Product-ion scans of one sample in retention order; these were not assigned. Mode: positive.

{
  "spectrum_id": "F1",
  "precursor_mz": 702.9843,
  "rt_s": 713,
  "mz_array": [147.1146,158.9642,226.9511,289.0977,290.1017,292.0230,294.9393,345.1608,361.1413,362.9268,401.2191,401.9412,430.9136,498.9080,566.8839,634.8745,699.4272,701.3933],
  "intensity_array": [0.30,0.35,1.00,0.23,0.16,0.19,0.25,0.48,0.16,0.38,0.17,0.16,0.92,0.28,0.31,0.16,0.17,0.18]
}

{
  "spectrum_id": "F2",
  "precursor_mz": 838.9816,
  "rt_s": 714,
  "mz_array": [156.8372,158.9658,173.0827,226.9520,243.1492,294.9438,362.9272,388.8517,430.9197,431.9233,498.9039,566.8969,634.8798,635.8840,702.8633,702.9261,704.8680,771.4813],
  "intensity_array": [0.10,0.17,0.10,1.00,0.11,0.13,0.37,0.11,0.39,0.13,0.14,0.53,0.12,0.11,0.40,0.10,0.19,0.11]
}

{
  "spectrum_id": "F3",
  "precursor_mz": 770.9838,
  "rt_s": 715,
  "mz_array": [139.0827,158.9636,226.9512,294.9359,311.9407,362.9265,394.2296,430.9151,431.0919,431.9120,469.9294,475.9882,498.9036,566.8857,634.8705,702.8646,767.4326,769.4658],
  "intensity_array": [0.07,0.21,1.00,0.08,0.07,0.21,0.08,0.41,0.07,0.08,0.09,0.07,0.30,0.27,0.14,0.12,0.10,0.09]
}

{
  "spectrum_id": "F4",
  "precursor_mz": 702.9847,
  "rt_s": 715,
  "mz_array": [147.1125,158.9624,226.9519,265.9604,289.1010,303.1068,345.1622,361.1379,362.9281,401.2267,401.9391,430.9137,432.9210,498.9021,566.8898,634.8730,639.4111,701.4001],
  "intensity_array": [0.15,0.49,1.00,0.12,0.44,0.10,0.52,0.17,0.55,0.21,0.16,0.74,0.11,0.19,0.12,0.17,0.12,0.29]
}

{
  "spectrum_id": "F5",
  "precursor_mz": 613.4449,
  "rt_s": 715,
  "mz_array": [125.0973,135.0033,190.1532,221.0857,226.9497,267.0077,271.9836,283.2753,318.8746,355.0710,356.0701,357.0703,393.2148,610.1940,610.4153,611.1835,611.4207,611.4836],
  "intensity_array": [0.31,0.30,0.30,0.54,0.55,0.34,0.30,0.31,0.37,0.77,0.32,0.52,0.30,0.62,0.45,1.00,0.43,0.30]
}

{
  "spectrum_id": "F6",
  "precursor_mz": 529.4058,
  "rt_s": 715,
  "mz_array": [136.1158,158.9602,189.0900,226.9491,277.1804,295.1409,304.2736,314.3811,349.1850,363.9417,365.1679,393.2267,394.0479,491.8080,496.8164,526.2946,527.2963,527.4005],
  "intensity_array": [0.16,0.29,0.23,1.00,0.16,0.19,0.16,0.16,0.18,0.16,0.17,0.17,0.16,0.17,0.18,0.29,0.23,0.32]
}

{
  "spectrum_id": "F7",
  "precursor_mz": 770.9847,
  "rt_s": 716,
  "mz_array": [158.9637,226.9518,265.9681,294.9469,362.9288,369.0944,376.2668,430.9156,434.8841,465.2294,469.9228,473.0698,498.9010,499.9157,566.8879,635.8774,702.8624,712.3754],
  "intensity_array": [0.23,1.00,0.15,0.10,0.16,0.11,0.11,0.42,0.12,0.10,0.11,0.13,0.44,0.13,0.40,0.11,0.12,0.12]
}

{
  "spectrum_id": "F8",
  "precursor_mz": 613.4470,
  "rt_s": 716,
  "mz_array": [137.1297,158.9625,221.0832,239.1068,270.9724,282.0514,285.0068,356.0725,382.2348,400.9863,406.9498,483.2915,528.9031,610.1786,610.4044,611.1803,611.3474,611.4017],
  "intensity_array": [0.52,0.39,0.63,0.39,0.59,0.39,0.39,0.52,0.44,0.45,0.65,0.40,0.44,0.45,0.60,1.00,0.42,0.44]
}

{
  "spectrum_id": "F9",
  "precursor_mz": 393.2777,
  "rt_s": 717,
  "mz_array": [149.0261,158.9647,209.1032,226.9518,256.9684,275.8687,284.2969,325.1294,377.7689,391.1165,391.1572,391.2026,391.2758,393.2734],
  "intensity_array": [0.57,0.56,0.43,0.94,0.51,0.43,0.28,0.32,0.38,0.33,0.51,0.86,0.29,1.00]
}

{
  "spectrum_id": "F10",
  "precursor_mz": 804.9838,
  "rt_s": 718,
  "mz_array": [158.9639,203.1209,226.9171,226.9506,265.9616,294.9456,362.9251,374.9546,430.9157,431.9250,498.8989,499.8928,525.8445,537.9178,566.8916,664.8329,801.5579,803.4742],
  "intensity_array": [0.24,0.10,0.11,1.00,0.24,0.10,0.29,0.10,0.28,0.10,0.32,0.16,0.13,0.10,0.16,0.10,0.10,0.10]
}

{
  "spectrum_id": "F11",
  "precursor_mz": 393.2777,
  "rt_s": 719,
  "mz_array": [63.9910,149.0164,158.9621,171.0563,184.8850,226.9500,227.2021,254.8730,257.0762,307.2615,308.1796,323.1447,325.1690,362.1949,391.1897,391.2625],
  "intensity_array": [0.21,0.17,0.23,0.18,0.15,1.00,0.19,0.25,0.24,0.17,0.24,0.23,0.28,0.20,0.24,0.17]
}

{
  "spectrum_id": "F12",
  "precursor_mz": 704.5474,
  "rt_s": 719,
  "mz_array": [158.9641,226.9515,227.9560,289.0985,290.0939,345.1630,346.1662,361.1461,362.9287,401.2235,401.9329,402.2254,430.9142,495.2695,498.9055,566.8870,701.3929,701.5331],
  "intensity_array": [0.51,1.00,0.11,0.37,0.12,0.47,0.14,0.18,0.29,0.18,0.10,0.11,0.82,0.12,0.21,0.16,0.14,0.12]
}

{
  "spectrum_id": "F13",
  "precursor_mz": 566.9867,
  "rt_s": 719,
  "mz_array": [90.9797,158.9621,184.8905,226.9513,268.3029,294.9341,353.2112,362.9251,430.9135,476.9723,483.1943,520.5892,530.5281,536.3560,564.4118,564.6046,565.3396,565.3956],
  "intensity_array": [0.12,0.46,0.11,1.00,0.17,0.45,0.11,0.75,0.42,0.11,0.24,0.12,0.27,0.14,0.16,0.13,0.11,0.12]
}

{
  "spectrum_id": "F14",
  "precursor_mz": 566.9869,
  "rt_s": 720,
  "mz_array": [158.9648,183.9555,209.1581,226.9520,227.1992,265.9580,292.9629,294.9333,338.8750,362.9254,428.9571,430.9158,432.9104,520.5766,534.3304,564.3588,564.6038,565.3479],
  "intensity_array": [0.79,0.09,0.09,1.00,0.09,0.09,0.17,0.32,0.09,0.83,0.10,0.51,0.09,0.19,0.10,0.15,0.19,0.15]
}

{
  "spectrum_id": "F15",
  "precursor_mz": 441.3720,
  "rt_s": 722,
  "mz_array": [175.9555,226.9565,227.9559,229.1171,232.1271,275.1169,315.1608,362.3469,373.1117,373.9694,391.1645,396.4243,437.2316,438.2380,438.5012,438.7998,439.2475,439.5116],
  "intensity_array": [0.19,0.20,0.19,0.23,0.24,0.25,0.20,0.25,0.21,0.19,0.25,0.27,0.20,0.55,1.00,0.25,0.22,0.49]
}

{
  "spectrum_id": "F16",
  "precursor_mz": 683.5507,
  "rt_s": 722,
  "mz_array": [147.1158,197.9726,221.0889,226.9498,270.9762,277.1432,278.9450,295.9441,352.9163,356.0673,362.9217,395.4267,549.9125,613.3431,641.5717,680.4955,680.7733,681.4149],
  "intensity_array": [0.35,0.35,0.31,1.00,0.31,0.41,0.35,0.42,0.34,0.41,0.49,0.32,0.32,0.85,0.32,0.35,0.32,0.43]
}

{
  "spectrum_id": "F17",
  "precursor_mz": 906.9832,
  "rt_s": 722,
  "mz_array": [107.0764,158.9653,159.9674,226.9516,362.9273,430.9158,498.9032,532.4969,533.2549,566.8859,634.8792,702.8640,770.8607,809.9335,840.8508,903.5667,904.4105,904.5594],
  "intensity_array": [0.11,0.28,0.10,1.00,0.45,0.35,0.26,0.10,0.12,0.14,0.22,0.16,0.24,0.11,0.12,0.20,0.11,0.24]
}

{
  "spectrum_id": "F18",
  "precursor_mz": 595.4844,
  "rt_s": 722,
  "mz_array": [158.9616,226.9472,240.2774,281.0595,282.3076,325.0618,355.0774,375.1980,430.9074,492.5447,525.2841,553.4480,562.3673,592.5678,593.3555,593.4155,593.5035,595.4824],
  "intensity_array": [0.49,0.98,0.32,0.34,0.42,0.34,0.32,0.34,0.47,0.38,1.00,0.39,0.35,0.32,0.49,0.47,0.32,0.31]
}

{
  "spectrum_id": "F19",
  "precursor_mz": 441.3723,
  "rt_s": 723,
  "mz_array": [143.1102,175.0356,243.1207,257.2969,258.2810,270.9806,307.9706,315.1572,349.2066,371.1656,377.2633,395.3240,396.4231,397.4199,438.2394,438.4999,439.2398,439.5147],
  "intensity_array": [0.27,0.27,0.24,0.27,0.33,0.25,0.24,0.25,0.27,0.32,0.25,0.27,0.45,0.25,0.43,1.00,0.59,0.42]
}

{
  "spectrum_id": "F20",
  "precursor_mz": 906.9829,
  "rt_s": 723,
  "mz_array": [158.9641,226.9513,227.9572,265.9603,284.2615,292.9745,294.9352,294.9660,362.9258,430.9119,498.8990,566.8861,568.8847,634.8792,702.8671,770.8539,903.5637,904.5605],
  "intensity_array": [0.27,1.00,0.09,0.12,0.10,0.09,0.10,0.09,0.21,0.15,0.17,0.12,0.09,0.19,0.14,0.19,0.17,0.18]
}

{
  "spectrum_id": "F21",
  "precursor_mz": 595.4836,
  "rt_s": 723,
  "mz_array": [158.9636,226.9535,282.3237,296.3398,362.9307,388.8421,506.5678,508.5539,525.2877,525.4124,538.5912,548.2808,549.2690,554.4520,555.4801,556.4420,593.3733,593.4101],
  "intensity_array": [0.44,1.00,0.28,0.27,0.68,0.29,0.40,0.28,0.42,0.27,0.62,0.29,0.31,0.32,0.27,0.27,0.37,0.37]
}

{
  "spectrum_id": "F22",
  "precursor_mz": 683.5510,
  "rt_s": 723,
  "mz_array": [158.9626,177.1402,226.9496,228.9553,252.8791,283.0583,312.1650,312.9320,362.9354,393.3640,398.2177,401.9633,460.9214,471.2753,613.3375,613.4733,681.4107,681.6083],
  "intensity_array": [0.49,0.36,1.00,0.34,0.40,0.40,0.36,0.40,0.33,0.37,0.34,0.34,0.37,0.34,0.36,0.33,0.41,0.43]
}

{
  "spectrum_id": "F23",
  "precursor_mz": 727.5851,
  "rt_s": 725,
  "mz_array": [100.0839,158.9613,174.9380,199.9008,226.9541,362.9284,380.0664,420.8742,466.8311,480.4296,498.8927,524.8246,685.4324,686.4432,687.4484,723.4164,725.3737,725.6473],
  "intensity_array": [0.43,0.65,0.48,0.43,1.00,0.55,0.48,0.42,0.42,0.46,0.46,0.57,0.78,0.85,0.65,0.43,0.53,0.42]
}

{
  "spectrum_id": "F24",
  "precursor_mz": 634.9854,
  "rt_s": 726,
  "mz_array": [136.1106,158.9641,165.0151,226.9501,254.2887,289.1805,362.9263,363.0134,430.9121,431.9163,432.9184,498.8989,566.8901,569.3097,570.3179,620.6794,633.4207,633.4495],
  "intensity_array": [0.09,0.36,0.11,1.00,0.09,0.10,0.92,0.09,0.48,0.13,0.13,0.21,0.11,0.21,0.19,0.10,0.17,0.20]
}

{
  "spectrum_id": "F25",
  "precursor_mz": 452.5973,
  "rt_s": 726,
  "mz_array": [109.1017,141.1267,177.1081,200.0864,208.1433,233.1466,256.2600,256.3014,275.1653,282.9509,329.1355,374.9162,383.0437,385.1419,410.3563,410.9975,419.2397,449.3857],
  "intensity_array": [0.84,0.63,0.77,0.71,0.69,0.79,0.76,0.73,0.85,0.73,0.61,0.60,0.73,0.63,0.71,0.68,0.63,1.00]
}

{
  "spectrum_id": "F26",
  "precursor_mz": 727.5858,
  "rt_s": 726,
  "mz_array": [147.1156,200.9599,203.1295,312.3015,359.2544,369.0287,401.2287,422.8867,427.0835,435.2319,441.2933,498.9191,599.3249,657.3605,685.4330,686.4282,725.3821,727.5961],
  "intensity_array": [0.31,0.32,0.26,0.26,0.27,0.28,0.30,0.26,0.40,0.26,0.26,0.27,0.29,0.38,1.00,0.58,0.39,0.41]
}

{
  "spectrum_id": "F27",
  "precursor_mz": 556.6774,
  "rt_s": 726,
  "mz_array": [162.1391,199.0940,216.9392,257.2721,331.1712,359.1375,369.1893,420.8744,429.6948,455.2303,508.5435,509.5484,510.5477,513.3345,514.5526,554.3573,554.5204,555.0054],
  "intensity_array": [0.09,0.12,0.11,0.09,0.10,0.12,0.10,0.13,0.11,0.12,1.00,0.41,0.24,0.09,0.10,0.12,0.19,0.09]
}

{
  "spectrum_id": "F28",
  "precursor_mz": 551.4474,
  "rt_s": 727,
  "mz_array": [90.9778,111.1147,122.1034,215.0907,228.2321,282.3216,289.1907,324.1901,464.5077,465.2469,467.2610,481.2621,482.2622,485.1911,503.2427,508.5433,509.5479,518.3423],
  "intensity_array": [0.06,0.06,0.06,0.07,0.06,0.06,0.07,0.06,0.08,0.07,0.06,0.20,0.06,0.06,0.10,1.00,0.32,0.07]
}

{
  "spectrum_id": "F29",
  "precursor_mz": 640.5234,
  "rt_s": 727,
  "mz_array": [134.0959,136.1090,216.9187,226.9539,232.9886,265.9621,284.2576,301.1563,310.3353,362.9338,373.1727,401.9425,421.2800,430.9001,569.3140,573.2586,637.3835,637.4979],
  "intensity_array": [0.50,0.45,0.54,0.78,0.52,0.72,0.55,0.61,0.61,0.54,0.50,0.48,0.60,0.50,1.00,0.50,0.73,0.50]
}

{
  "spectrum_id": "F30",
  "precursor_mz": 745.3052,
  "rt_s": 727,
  "mz_array": [215.1405,226.9549,265.9633,469.9207,566.8860,605.8973,676.4083,709.3801,710.3816,741.4625,742.4929,743.4215],
  "intensity_array": [0.02,0.05,0.05,0.02,0.02,0.06,0.02,1.00,0.11,0.04,0.04,0.03]
}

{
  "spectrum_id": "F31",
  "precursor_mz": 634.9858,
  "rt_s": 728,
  "mz_array": [158.9641,165.0127,175.1171,226.9520,227.9498,231.0973,294.9326,304.9743,362.9263,363.9273,430.9186,432.9147,498.9004,569.3135,631.5651,632.4789,633.4197,633.4514],
  "intensity_array": [0.40,0.07,0.07,1.00,0.11,0.07,0.12,0.08,0.52,0.11,0.28,0.09,0.13,0.08,0.07,0.10,0.08,0.08]
}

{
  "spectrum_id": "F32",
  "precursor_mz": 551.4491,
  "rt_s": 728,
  "mz_array": [210.2273,226.9485,256.2671,270.2821,296.3412,310.3461,313.2521,481.2572,482.2569,492.5428,498.9107,503.2395,508.5442,509.5474,510.5587,511.7447,547.8936,551.4510],
  "intensity_array": [0.05,0.14,0.10,0.06,0.05,0.05,0.05,0.12,0.07,0.09,0.05,0.06,1.00,0.50,0.14,0.05,0.05,0.05]
}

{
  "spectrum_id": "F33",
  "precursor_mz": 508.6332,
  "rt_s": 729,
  "mz_array": [131.8518,164.9155,221.2338,256.2614,257.2649,284.2946,285.2970,296.7763,365.8324,379.7871,381.1768,437.2284,441.2994,442.2960,471.0975,506.0164,506.4641,506.5278],
  "intensity_array": [0.12,0.12,0.13,1.00,0.27,0.79,0.29,0.12,0.15,0.12,0.13,0.12,0.21,0.22,0.15,0.12,0.12,0.23]
}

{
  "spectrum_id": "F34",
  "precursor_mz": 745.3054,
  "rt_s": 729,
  "mz_array": [200.9479,226.9510,266.9650,305.8680,323.1878,430.9142,469.9194,605.9002,621.4202,709.3805,710.3843,736.8579,742.5258,742.6246,742.8397,743.4606,743.4779,743.5373],
  "intensity_array": [0.03,0.06,0.04,0.02,0.03,0.06,0.03,0.03,0.04,1.00,0.12,0.03,0.03,0.04,0.03,0.03,0.04,0.03]
}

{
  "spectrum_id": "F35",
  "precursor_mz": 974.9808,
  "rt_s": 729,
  "mz_array": [158.9660,226.9531,227.9532,265.9601,287.8557,294.9425,362.9272,364.9195,430.9120,469.2464,566.8951,634.8675,702.0111,702.8613,770.8585,839.8464,906.8293,942.7066],
  "intensity_array": [0.31,1.00,0.15,0.17,0.11,0.16,0.43,0.12,0.46,0.11,0.19,0.13,0.11,0.43,0.22,0.19,0.13,0.13]
}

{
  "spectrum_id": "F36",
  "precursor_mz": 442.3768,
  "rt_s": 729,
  "mz_array": [158.9621,176.1086,203.0049,203.0701,214.1113,218.9193,226.9529,236.9880,259.0775,268.3017,272.0745,286.3181,300.3248,378.1214,395.4343,399.2264,439.3352,440.5257],
  "intensity_array": [0.74,0.72,0.64,0.88,0.76,0.60,0.67,0.90,0.71,0.76,0.67,0.91,0.88,0.97,0.67,0.65,0.60,1.00]
}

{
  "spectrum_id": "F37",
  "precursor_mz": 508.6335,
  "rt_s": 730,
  "mz_array": [102.0916,158.9632,238.2549,256.2644,257.2692,257.2984,258.2735,283.1215,284.2926,285.3013,298.3314,354.3980,408.2872,410.4171,437.2355,438.2473,441.3024,505.8139],
  "intensity_array": [0.17,0.16,0.14,1.00,0.20,0.19,0.15,0.15,0.57,0.15,0.14,0.16,0.15,0.14,0.18,0.20,0.16,0.13]
}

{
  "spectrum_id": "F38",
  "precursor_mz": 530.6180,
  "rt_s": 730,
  "mz_array": [158.9627,226.9508,227.9528,256.9612,257.9641,288.7376,362.9274,363.9394,408.3878,430.9088,455.3199,494.0774,498.8173,527.2925,527.4056,528.2938,528.3351,528.5463],
  "intensity_array": [0.40,1.00,0.20,0.47,0.29,0.21,0.44,0.30,0.20,0.34,0.21,0.22,0.25,0.25,0.24,0.22,0.21,0.61]
}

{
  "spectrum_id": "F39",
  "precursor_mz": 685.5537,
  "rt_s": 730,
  "mz_array": [150.1253,158.9645,159.9673,197.9725,226.9493,259.0552,271.0940,294.9485,311.2898,333.9347,417.9459,419.2221,429.0903,614.3304,652.3932,676.1390,682.6245,683.4310],
  "intensity_array": [0.07,0.06,0.05,0.05,0.15,0.05,0.06,0.05,0.06,0.05,0.05,0.05,0.05,0.06,0.06,0.05,0.06,1.00]
}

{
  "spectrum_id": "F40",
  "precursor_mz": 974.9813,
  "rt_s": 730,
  "mz_array": [226.9502,279.9128,294.9349,315.1022,325.0708,341.1648,362.9282,381.1186,387.1718,430.9126,566.8930,702.8593,703.8562,741.8795,770.8528,838.8350,915.8286,971.7194],
  "intensity_array": [1.00,0.11,0.18,0.15,0.11,0.10,0.49,0.11,0.11,0.31,0.11,0.37,0.10,0.12,0.20,0.46,0.13,0.14]
}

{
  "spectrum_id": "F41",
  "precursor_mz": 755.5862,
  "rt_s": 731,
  "mz_array": [132.0872,226.9486,232.9736,251.1286,251.1819,387.1483,430.9159,447.9571,484.2582,687.9362,695.3543,696.3483,709.3818,710.3867,711.3790,712.3799,713.3823,740.9313],
  "intensity_array": [0.05,0.12,0.05,0.06,0.05,0.05,0.10,0.06,0.06,0.06,0.09,0.06,0.09,0.24,1.00,0.53,0.23,0.07]
}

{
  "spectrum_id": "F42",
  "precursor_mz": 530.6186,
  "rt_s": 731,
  "mz_array": [54.0620,90.9780,120.9826,158.9601,189.0869,210.1180,226.9499,240.2684,252.8887,294.9388,325.0657,357.1424,395.2055,463.2462,489.2862,527.4490,528.5555,528.8118],
  "intensity_array": [0.59,0.54,0.30,0.37,0.27,0.35,1.00,0.28,0.24,0.23,0.46,0.23,0.24,0.29,0.25,0.23,0.55,0.26]
}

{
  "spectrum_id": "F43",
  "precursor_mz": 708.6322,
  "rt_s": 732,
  "mz_array": [158.9635,226.9527,362.9234,368.8997,383.1404,439.2125,440.2060,495.2653,496.2664,551.3295,552.3255,607.3892,608.3883,663.4573,664.4572,665.4456,705.4362,706.4803],
  "intensity_array": [0.17,0.23,0.14,0.13,0.15,0.25,0.17,1.00,0.27,0.42,0.26,0.37,0.18,0.70,0.34,0.24,0.14,0.14]
}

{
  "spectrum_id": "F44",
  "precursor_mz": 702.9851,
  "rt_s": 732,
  "mz_array": [90.9780,158.9654,179.1456,226.9512,265.9721,289.0966,345.1617,362.9288,430.9135,431.9221,432.9185,439.2059,495.2694,498.9007,566.8852,663.4457,700.6317,701.4031],
  "intensity_array": [0.09,0.44,0.09,1.00,0.10,0.13,0.12,0.41,0.80,0.11,0.13,0.11,0.16,0.23,0.26,0.11,0.14,0.24]
}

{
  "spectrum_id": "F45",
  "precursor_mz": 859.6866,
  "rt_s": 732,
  "mz_array": [135.0104,143.1222,176.9814,226.9508,243.9386,265.9612,270.9798,362.9215,363.9156,430.9153,433.2590,498.9088,649.1149,651.8710,856.2054,856.7604,856.8712,857.7976],
  "intensity_array": [0.27,0.23,0.24,1.00,0.32,0.39,0.20,0.26,0.19,0.34,0.23,0.29,0.23,0.29,0.22,0.26,0.20,0.20]
}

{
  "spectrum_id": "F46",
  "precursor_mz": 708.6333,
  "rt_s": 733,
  "mz_array": [265.9665,347.9694,383.1396,428.3149,430.9137,439.2035,495.2664,496.2688,551.3286,552.3387,607.3893,608.3927,639.4091,644.9134,663.4554,664.4595,665.4641,705.4361],
  "intensity_array": [0.13,0.10,0.10,0.10,0.14,0.27,1.00,0.26,0.60,0.23,0.18,0.13,0.12,0.11,0.72,0.41,0.12,0.12]
}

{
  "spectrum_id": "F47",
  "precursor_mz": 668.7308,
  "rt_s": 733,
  "mz_array": [71.9077,130.1588,158.9615,226.9524,283.2629,284.2682,311.2934,362.9247,415.1886,430.9179,492.8227,531.5326,552.3353,585.3344,611.0754,631.8709,634.8791,666.4211],
  "intensity_array": [0.12,0.15,0.19,1.00,0.28,0.19,0.38,0.43,0.15,0.23,0.12,0.12,0.13,0.13,0.13,0.12,0.12,0.16]
}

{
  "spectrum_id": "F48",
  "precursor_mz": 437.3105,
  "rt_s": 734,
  "mz_array": [142.1712,155.0697,165.0126,172.1147,185.9012,226.9413,286.9077,299.1293,300.9700,301.1876,302.1830,308.0889,331.1786,371.1613,393.2569,395.4026,434.2843,435.3038],
  "intensity_array": [0.43,0.50,0.42,0.46,0.41,0.45,0.44,0.54,0.79,0.47,0.41,0.53,0.40,1.00,0.42,0.41,0.45,0.40]
}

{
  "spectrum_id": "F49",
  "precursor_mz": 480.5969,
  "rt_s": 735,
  "mz_array": [158.9697,184.8878,228.2357,256.2630,257.2678,276.1602,277.9751,284.3052,330.8854,344.0230,388.8651,441.2956,442.3013,474.8107,478.2323,478.3073,478.3557,478.7823],
  "intensity_array": [0.39,0.36,0.39,0.89,0.40,0.34,0.33,0.33,0.48,0.41,0.36,1.00,0.64,0.44,0.41,0.41,0.43,0.40]
}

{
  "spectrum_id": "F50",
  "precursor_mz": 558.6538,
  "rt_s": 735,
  "mz_array": [215.0905,218.9223,243.9465,279.2307,284.9191,293.2797,352.8947,377.1469,385.2281,391.1130,424.3041,477.9466,510.5663,511.5392,514.5168,555.3527,555.9156,556.5809],
  "intensity_array": [0.07,0.07,0.08,0.08,0.08,0.10,0.10,0.07,0.07,0.07,0.08,0.07,0.08,0.07,0.08,0.08,0.08,1.00]
}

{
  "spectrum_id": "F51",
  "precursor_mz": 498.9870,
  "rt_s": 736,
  "mz_array": [90.9855,158.9642,226.9523,227.9543,228.9573,265.9615,294.9402,333.1131,359.2094,362.9260,433.2127,455.3104,495.5622,496.2560,496.3934,496.5415,496.8293,497.3261],
  "intensity_array": [0.05,0.31,1.00,0.09,0.12,0.08,0.08,0.06,0.05,0.18,0.05,0.13,0.07,0.10,0.08,0.07,0.06,0.09]
}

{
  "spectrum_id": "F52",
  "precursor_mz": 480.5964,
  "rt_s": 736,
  "mz_array": [128.1399,130.1208,149.0238,150.1214,211.2151,213.2358,226.9558,227.0890,228.2332,256.2628,284.2942,287.1572,411.8818,441.2970,477.2903,477.4812,478.3070,478.7997],
  "intensity_array": [0.27,0.23,0.30,0.29,0.32,0.22,0.23,0.24,0.65,0.42,0.30,0.24,0.25,1.00,0.24,0.31,0.24,0.27]
}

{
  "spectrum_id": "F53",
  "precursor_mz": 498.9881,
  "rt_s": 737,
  "mz_array": [158.9628,163.8795,189.0947,203.1295,226.9507,227.9586,228.9512,265.9578,294.9319,362.9254,413.2113,430.9116,463.2819,463.7788,464.5291,495.5746,496.3355,496.5407],
  "intensity_array": [0.14,0.05,0.04,0.05,1.00,0.09,0.09,0.07,0.05,0.12,0.05,0.06,0.08,0.04,0.05,0.08,0.06,0.05]
}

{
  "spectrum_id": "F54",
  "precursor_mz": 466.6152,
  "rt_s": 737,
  "mz_array": [129.9834,156.9811,158.9602,170.1881,226.9510,265.9631,283.1782,324.3693,333.9946,363.2296,384.1623,393.2172,447.2999,463.3024,463.7776,464.1775,464.2979,464.5058],
  "intensity_array": [0.48,0.23,0.45,0.27,0.47,0.51,0.23,0.23,0.25,0.25,0.28,0.22,0.23,0.33,1.00,0.22,0.41,0.23]
}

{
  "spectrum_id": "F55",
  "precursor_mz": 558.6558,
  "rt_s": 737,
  "mz_array": [130.1593,158.9702,194.9877,226.9496,300.9733,303.1522,326.8901,418.3687,474.9362,499.7195,510.5473,512.5142,516.5253,527.3243,555.3664,556.5826,557.0090,557.0976],
  "intensity_array": [0.07,0.09,0.07,0.20,0.07,0.07,0.08,0.07,0.08,0.08,0.13,0.07,0.08,0.08,0.08,1.00,0.08,0.18]
}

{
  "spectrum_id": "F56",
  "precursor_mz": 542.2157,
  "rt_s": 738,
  "mz_array": [122.0965,158.9621,226.9497,227.0431,230.8793,269.9613,270.9888,292.9694,403.0684,458.9524,494.5239,502.4957,503.4984,507.3016,507.8111,508.5495,524.1258,539.5625],
  "intensity_array": [0.48,0.44,0.70,0.44,0.53,0.43,0.52,0.39,0.40,0.78,0.51,0.63,0.99,0.41,0.62,1.00,0.41,0.77]
}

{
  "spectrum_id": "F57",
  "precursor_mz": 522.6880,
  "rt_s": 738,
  "mz_array": [185.8846,203.1405,254.2947,270.3147,271.3141,396.9743,417.2902,417.7375,456.3220,475.2044,480.5113,481.5211,490.3192,516.1782,519.3129,519.5569,520.3348,520.5629],
  "intensity_array": [0.14,0.15,0.15,0.76,0.26,0.16,0.15,0.14,0.14,0.15,1.00,0.20,0.15,0.15,0.14,0.16,0.21,0.14]
}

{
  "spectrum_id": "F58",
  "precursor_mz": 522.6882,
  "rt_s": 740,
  "mz_array": [95.0560,122.0946,166.0931,184.0040,270.3165,271.3202,320.8638,388.8582,439.4643,455.3148,472.7184,478.5312,480.5110,481.5166,485.2876,489.7958,519.3216,520.5787],
  "intensity_array": [0.07,0.11,0.08,0.07,0.27,0.12,0.14,0.11,0.07,0.11,0.07,0.08,1.00,0.39,0.12,0.07,0.11,0.16]
}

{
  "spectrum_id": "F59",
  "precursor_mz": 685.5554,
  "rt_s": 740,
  "mz_array": [129.9871,158.9637,176.1454,226.9523,253.1001,265.9667,271.0876,362.9187,392.9410,430.9124,520.5829,525.2883,607.3510,616.5688,682.7418,683.4341,683.5549,683.9538],
  "intensity_array": [0.10,0.13,0.08,0.18,0.09,0.16,0.07,0.14,0.07,0.11,0.08,0.08,0.08,0.09,0.08,1.00,0.09,0.10]
}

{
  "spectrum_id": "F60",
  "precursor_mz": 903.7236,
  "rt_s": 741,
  "mz_array": [158.9663,181.1993,226.9529,265.9596,283.2720,292.8673,312.3016,325.3162,338.9371,362.9234,430.9115,455.3281,498.8968,566.8934,634.8851,702.8666,770.8450,838.8276],
  "intensity_array": [0.20,0.08,1.00,0.10,0.09,0.10,0.08,0.09,0.10,0.17,0.23,0.08,0.28,0.16,0.25,0.28,0.20,0.11]
}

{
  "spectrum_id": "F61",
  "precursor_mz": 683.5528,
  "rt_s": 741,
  "mz_array": [178.1294,226.9513,265.9615,293.2184,294.9385,320.8633,337.4075,338.3773,362.9200,366.3543,447.8987,485.9066,498.9065,596.8681,614.3410,634.8804,664.4661,681.4785],
  "intensity_array": [0.25,1.00,0.48,0.23,0.24,0.24,0.24,0.23,0.47,0.27,0.35,0.25,0.53,0.28,0.35,0.26,0.24,0.38]
}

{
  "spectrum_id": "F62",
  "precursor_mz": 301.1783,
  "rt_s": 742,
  "mz_array": [127.1104,165.0205,169.0765,184.8952,185.8851,186.8822,232.9764,243.1082,265.2123,299.1794,301.1810],
  "intensity_array": [0.66,1.00,0.66,0.57,0.65,0.54,0.62,0.55,0.58,0.51,0.75]
}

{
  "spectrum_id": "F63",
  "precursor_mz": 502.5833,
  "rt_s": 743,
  "mz_array": [184.8913,226.9505,227.9487,232.1299,265.1700,265.9615,301.1841,320.8559,365.0639,395.2245,433.2416,437.1731,437.2355,457.2822,482.0011,496.3003,500.5097,500.9973],
  "intensity_array": [0.37,0.72,0.35,0.31,0.31,0.26,0.24,0.32,0.25,0.24,0.26,0.29,1.00,0.38,0.24,0.25,0.82,0.27]
}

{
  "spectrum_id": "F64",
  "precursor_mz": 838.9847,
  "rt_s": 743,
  "mz_array": [158.9666,226.9514,333.1483,362.9288,430.9159,431.9187,434.9027,469.9251,498.8959,566.8906,634.8807,635.8674,673.8780,702.8662,703.8730,770.8541,771.4813,837.4717],
  "intensity_array": [0.17,1.00,0.09,0.14,0.30,0.12,0.09,0.11,0.33,0.20,0.28,0.09,0.14,0.42,0.11,0.12,0.12,0.09]
}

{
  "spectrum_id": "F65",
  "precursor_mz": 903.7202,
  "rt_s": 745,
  "mz_array": [158.9676,226.9513,259.9235,265.9686,294.9481,333.9639,339.1127,362.9270,430.9184,463.0674,498.9050,566.8853,608.2435,634.8796,702.8616,741.8784,757.5599,770.8543],
  "intensity_array": [0.15,1.00,0.10,0.10,0.08,0.09,0.09,0.21,0.21,0.09,0.11,0.14,0.09,0.17,0.24,0.08,0.08,0.19]
}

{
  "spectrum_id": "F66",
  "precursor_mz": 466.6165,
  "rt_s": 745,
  "mz_array": [107.9676,127.0405,129.9854,158.9630,174.9377,226.9490,242.2427,242.2825,260.0101,265.9657,276.1628,326.6524,428.2806,463.2834,463.4442,463.7787,464.1869,464.2966],
  "intensity_array": [0.17,0.19,0.27,0.21,0.19,0.66,0.28,0.27,0.17,0.49,0.17,0.18,0.22,0.19,0.17,1.00,0.18,0.27]
}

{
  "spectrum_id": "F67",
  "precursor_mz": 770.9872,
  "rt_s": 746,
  "mz_array": [158.9641,226.9511,294.9309,295.0198,362.9242,401.9319,430.9118,431.9177,460.8218,498.9020,499.8994,566.8880,634.8706,701.3849,702.8742,744.3790,744.8480,745.8511],
  "intensity_array": [0.32,1.00,0.08,0.08,0.27,0.09,0.43,0.09,0.07,0.73,0.08,0.38,0.21,0.07,0.07,0.08,0.10,0.09]
}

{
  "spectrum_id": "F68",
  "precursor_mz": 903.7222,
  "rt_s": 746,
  "mz_array": [158.9639,226.9521,294.9447,362.9260,407.8965,430.9140,486.8928,498.9026,535.9038,566.8862,567.8867,576.2732,634.8806,702.8601,770.8531,831.1192,837.9026,838.8300],
  "intensity_array": [0.20,1.00,0.06,0.24,0.07,0.14,0.07,0.19,0.07,0.20,0.07,0.07,0.16,0.20,0.20,0.07,0.07,0.13]
}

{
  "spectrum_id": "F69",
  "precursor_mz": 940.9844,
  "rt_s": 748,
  "mz_array": [226.9525,265.9651,270.9881,294.9303,362.9203,419.2715,430.9091,431.9156,466.5316,467.5334,469.9247,702.8598,770.8490,771.8635,809.8552,872.8323,909.5785,938.7182],
  "intensity_array": [1.00,0.13,0.10,0.14,0.09,0.09,0.29,0.14,0.44,0.14,0.15,0.24,0.17,0.11,0.14,0.12,0.09,0.10]
}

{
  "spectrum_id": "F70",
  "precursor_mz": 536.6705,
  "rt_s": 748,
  "mz_array": [122.0942,158.9604,183.0652,200.9565,226.9503,240.2609,254.2816,265.9624,268.9573,281.0510,282.2761,362.9289,401.9362,458.9730,469.3265,471.7871,533.5701,534.5773],
  "intensity_array": [0.26,0.39,0.29,0.22,0.29,0.23,0.35,1.00,0.22,0.23,0.41,0.35,0.28,0.23,0.23,0.27,0.34,0.37]
}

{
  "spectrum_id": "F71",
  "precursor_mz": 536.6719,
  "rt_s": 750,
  "mz_array": [128.9518,129.9859,158.9647,189.0970,226.9530,256.2791,265.9646,270.3140,284.3003,401.9365,402.9357,453.1810,458.9479,494.5284,521.1404,525.0364,533.3496,534.5895],
  "intensity_array": [0.31,0.64,0.56,0.29,0.80,0.25,1.00,0.29,0.33,0.30,0.36,0.45,0.34,0.27,0.29,0.24,0.24,0.25]
}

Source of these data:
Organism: Cyanobacteria
MS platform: maXis
Preparation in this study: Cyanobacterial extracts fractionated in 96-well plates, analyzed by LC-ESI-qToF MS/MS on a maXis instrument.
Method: LC-ESI-qToF MS/MS, maXis
Data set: Cyanobacteria
